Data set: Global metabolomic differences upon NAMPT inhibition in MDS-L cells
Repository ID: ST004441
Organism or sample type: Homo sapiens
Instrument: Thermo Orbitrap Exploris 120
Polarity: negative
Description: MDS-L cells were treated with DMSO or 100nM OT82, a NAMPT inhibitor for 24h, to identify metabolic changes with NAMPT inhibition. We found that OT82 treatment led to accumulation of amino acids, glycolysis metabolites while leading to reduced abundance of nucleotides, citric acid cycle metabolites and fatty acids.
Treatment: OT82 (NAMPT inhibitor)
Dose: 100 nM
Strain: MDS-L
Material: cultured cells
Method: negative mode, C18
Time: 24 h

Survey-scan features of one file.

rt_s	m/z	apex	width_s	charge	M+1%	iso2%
181	766.539	4.0e4	5	-	-	-
181	219.087	3.7e4	3	-	-	-
181	515.281	3.0e4	3	-	-	-
181	677.449	4.8e4	4	-	-	-
181	136.991	4.2e4	8	-	-	-
181	116.948	3.5e4	3	-	-	-
181	197.022	3.2e4	3	-	-	-
181	276.054	2.8e4	3	-	-	-
181	313.175	2.8e4	2	-	-	-
181	850.490	5.7e4	3	-	-	-
181	115.004	5.2e4	11	-	-	-
181	289.129	4.7e4	11	-	-	-
181	249.153	3.9e4	3	-	-	-
181	513.355	3.8e4	5	-	-	-
181	189.077	3.7e4	6	-	-	-
181	760.513	3.2e4	2	-	-	-
181	317.161	2.8e4	1	-	-	-
182	241.996	6.1e4	5	-	-	-
182	175.887	3.9e4	3	-	-	-
182	82.029	3.1e4	2	-	-	-
182	117.020	3.0e4	5	-	-	-
182	99.926	3.4e5	10	-	-	-
182	82.954	2.5e5	3	-	-	-
182	116.972	1.3e5	11	-	-	-
182	516.391	1.3e5	18	-	-	-
182	337.311	1.1e5	3	-	-	-
182	185.046	6.0e4	5	-	-	-
182	172.958	3.8e4	3	-	-	-
182	297.243	3.5e4	2	-	-	-
182	320.190	4.7e4	7	-	-	-
182	354.204	4.5e4	8	-	-	-
182	793.579	4.3e4	5	-	-	-
182	171.030	4.1e4	10	-	-	-
182	145.027	4.0e4	9	-	-	-
182	212.911	3.9e4	2	-	-	-
182	227.129	3.8e4	4	-	-	-
182	738.508	3.8e4	2	-	-	-
182	202.906	3.5e4	5	-	-	-
182	459.351	4.5e4	3	-	-	-
182	329.161	4.3e4	4	-	-	-
182	654.441	3.9e4	11	-	-	-
182	330.292	3.3e4	3	-	-	-
183	183.066	4.2e4	5	-	-	-
183	299.113	3.9e4	2	-	-	-
183	257.176	3.6e4	2	-	-	-
183	171.067	1.3e5	1	-	-	-
183	155.866	8.2e4	3	-	-	-
183	207.012	4.4e4	6	-	-	-
183	169.087	3.6e4	4	-	-	-
183	215.129	3.5e4	1	-	-	-
183	536.406	3.1e4	3	-	-	-
183	177.913	2.8e4	2	-	-	-
184	82.954	2.5e5	23	-	-	-
184	117.019	4.2e4	30	-	-	-
184	338.315	4.1e4	2	-	-	-
184	222.125	4.1e4	12	-	-	-
184	129.976	4.1e4	2	-	-	-
184	223.798	3.2e4	2	-	-	-
184	169.834	1.1e5	12	-	-	-
184	345.883	3.3e4	6	-	-	-
184	116.947	2.9e4	3	-	-	-
184	485.271	8.9e4	25	-	-	-
184	495.318	1.2e5	3	-	-	-
184	271.082	4.4e4	2	-	-	-
184	353.210	3.4e4	2	-	-	-
184	419.239	2.9e4	2	-	-	-
185	323.220	2.3e5	3	1	26	-
185	395.151	2.0e5	3	1	23	-
185	301.239	1.4e5	2	-	-	-
185	338.239	1.3e5	3	-	-	-
185	163.040	7.2e4	5	-	-	-
185	120.931	3.7e4	3	-	-	-
185	199.851	3.2e4	3	-	-	-
185	511.473	3.3e5	2	1	37	-
185	533.455	3.2e5	2	1	29	-
185	313.192	1.7e5	3	1	24	37
185	303.109	5.8e4	9	-	-	-
185	789.592	5.0e4	2	1	57	-
185	513.355	4.8e4	2	-	-	-
185	884.537	3.8e4	4	-	-	-
185	145.039	3.7e4	3	-	-	-
185	116.893	3.7e4	12	-	-	-
185	158.912	3.5e4	5	-	-	-
185	98.025	3.3e4	1	-	-	-
185	291.210	3.2e4	2	-	-	-
185	729.626	3.4e5	3	1	53	18
185	561.438	9.1e4	2	1	36	-
185	468.282	4.5e4	8	-	-	-
185	157.872	3.8e4	6	-	-	-
185	340.210	9.8e4	3	-	-	-
185	807.602	5.6e4	2	-	-	-
185	399.975	5.4e4	30	-	-	-
185	116.904	4.6e4	6	-	-	-
185	96.009	4.5e4	5	-	-	-
185	398.230	3.2e4	2	-	-	-
185	731.436	3.1e4	2	-	-	-
185	155.035	3.0e4	3	-	-	-
186	446.170	5.1e4	1	-	-	-
186	147.019	5.0e4	4	-	-	-
186	572.481	4.5e4	9	-	-	-
186	171.030	4.5e4	5	-	-	-
186	137.987	4.0e4	6	-	-	-
186	116.910	3.8e4	9	-	-	-
186	212.999	3.4e4	5	-	-	-
186	221.067	3.1e4	6	-	-	-
186	247.119	2.8e4	3	-	-	-
186	442.266	2.8e4	2	-	-	-
186	115.950	3.3e4	2	-	-	-
186	212.979	4.4e4	11	-	-	-
186	113.024	3.9e4	11	-	-	-
186	302.073	3.5e4	6	-	-	-
186	163.912	3.5e4	9	-	-	-
187	135.895	3.0e5	25	-	-	-
187	180.034	1.6e5	9	-	-	-
187	128.933	5.3e4	4	-	-	-
187	122.024	4.1e4	6	-	-	-
187	181.014	3.6e4	6	-	-	-
187	269.212	3.0e4	5	-	-	-
187	201.040	2.9e4	8	-	-	-
187	100.934	2.1e5	59	-	-	-
187	671.298	4.6e4	5	-	-	-
187	354.204	4.5e4	5	-	-	-
187	276.054	4.4e4	8	-	-	-
187	257.067	3.9e4	4	-	-	-
187	339.207	3.9e4	2	-	-	-
187	128.942	3.9e4	2	-	-	-
187	211.061	3.5e4	5	-	-	-
187	571.325	3.3e4	3	-	-	-
187	241.144	3.0e4	3	-	-	-
187	363.252	1.9e5	2	1	28	-
187	377.236	1.8e5	2	1	22	-
187	755.641	7.6e4	2	1	55	-
187	349.236	5.7e4	2	-	-	-
187	443.260	5.1e4	5	-	-	-
187	242.176	5.0e4	4	-	-	-
187	793.579	4.5e4	5	-	-	-
187	513.355	4.1e4	4	-	-	-
187	315.145	4.1e4	8	-	-	-
187	71.014	3.9e4	4	-	-	-
187	239.093	3.3e4	6	-	-	-
187	259.865	3.1e4	8	-	-	-
187	87.009	2.4e5	10	-	-	-
187	421.166	7.1e4	2	-	-	-
187	176.884	6.7e4	6	-	-	-
187	443.356	4.2e4	1	-	-	-
187	104.954	3.1e4	7	-	-	-
187	327.254	3.0e4	3	-	-	-
187	341.205	2.9e4	2	-	-	-
187	197.022	2.9e4	3	-	-	-
188	171.832	5.3e4	4	-	-	-
188	158.912	3.3e4	2	-	-	-
188	383.295	3.1e4	2	-	-	-
188	162.914	1.0e5	19	-	-	-
188	317.124	3.4e4	5	-	-	-
188	299.114	3.0e4	2	-	-	-
188	450.297	3.8e4	6	-	-	-
188	257.176	3.1e4	3	-	-	-
188	306.201	2.9e4	2	-	-	-
189	141.924	5.7e4	7	-	-	-
189	122.976	4.4e4	12	-	-	-
189	116.946	4.1e4	2	-	-	-
189	459.351	3.8e4	2	-	-	-
189	137.024	3.3e4	5	-	-	-
189	338.209	3.0e4	3	-	-	-
189	289.093	2.9e4	4	-	-	-
189	778.560	3.9e4	2	-	-	-
189	116.963	3.8e4	8	-	-	-
189	116.952	3.8e4	3	-	-	-
189	116.907	3.6e4	8	-	-	-
189	136.991	3.6e4	4	-	-	-
189	345.156	2.8e4	3	-	-	-
189	68.996	3.1e5	82	-	-	-
189	207.106	4.5e4	10	-	-	-
189	299.149	4.5e4	13	-	-	-
189	130.957	4.2e4	2	-	-	-
189	116.964	3.8e4	14	-	-	-
189	122.024	3.5e4	6	-	-	-
190	136.863	2.5e5	7	-	-	-
190	857.518	5.5e4	16	-	-	-
190	289.129	5.0e4	18	-	-	-
190	160.911	4.6e4	2	-	-	-
190	766.539	4.0e4	7	-	-	-
190	202.906	3.8e4	11	-	-	-
190	515.281	3.3e4	4	-	-	-
190	213.113	3.2e4	4	-	-	-
190	116.908	3.0e4	7	-	-	-
190	285.135	2.8e4	2	-	-	-
190	136.893	5.3e4	2	-	-	-
190	129.976	4.6e4	23	-	-	-
190	218.858	4.5e4	7	-	-	-
190	128.942	4.1e4	2	-	-	-
190	551.363	3.7e4	12	-	-	-
190	156.001	3.6e4	2	-	-	-
190	297.243	3.6e4	9	-	-	-
190	98.025	3.3e4	13	-	-	-
190	116.911	3.3e4	4	-	-	-
190	417.322	3.3e4	4	-	-	-
190	116.947	3.0e4	2	-	-	-
190	99.926	3.6e5	7	-	-	-
190	257.067	5.0e4	3	-	-	-
